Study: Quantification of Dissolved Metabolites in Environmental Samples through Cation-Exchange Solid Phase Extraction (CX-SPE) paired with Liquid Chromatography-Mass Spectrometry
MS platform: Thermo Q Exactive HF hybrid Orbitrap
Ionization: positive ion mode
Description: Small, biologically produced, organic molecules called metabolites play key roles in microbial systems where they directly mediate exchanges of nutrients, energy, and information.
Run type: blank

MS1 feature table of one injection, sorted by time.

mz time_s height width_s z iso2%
236.081 703 1.6e4 28 - -
276.895 704 2.3e4 89 - -
419.982 704 1.4e4 57 - -
133.063 705 2.8e4 36 - -
90.055 706 7.9e4 15 - -
101.079 706 1.4e4 34 - -
335.978 707 2.2e4 236 - -
164.107 707 1.8e4 62 - -
438.830 709 1.8e4 51 - -
515.988 709 1.5e4 50 - -
103.051 710 3.8e4 11 - -
76.040 710 3.2e4 20 - -
474.894 710 1.5e4 54 - -
352.259 711 1.5e4 11 - -
338.870 712 2.4e4 64 - -
136.076 712 1.7e4 89 - -
250.178 714 1.6e4 24 - -
186.222 714 1.4e4 7 - -
181.033 715 7.3e4 315 - -
170.129 715 1.5e4 17 - -
365.106 716 6.8e4 86 - -
102.067 716 5.4e4 11 - -
130.098 716 3.9e4 8 - -
114.103 716 3.3e4 8 - -
116.082 716 2.3e4 7 - -
169.108 716 2.2e4 7 - -
128.118 716 1.8e4 6 - -
153.113 716 1.5e4 7 - -
160.108 716 1.5e4 12 - -
229.118 716 1.5e4 52 - -
137.082 717 1.6e4 13 - -
137.071 717 1.6e4 30 - -
336.862 721 2.3e4 74 - -
242.223 721 1.8e4 48 - -
240.918 722 3.8e4 72 - -
413.266 722 1.4e4 55 - -
353.207 722 1.4e4 31 - -
452.322 723 1.4e4 22 - -
300.885 724 7.0e4 79 - -
134.045 724 2.5e4 23 - -
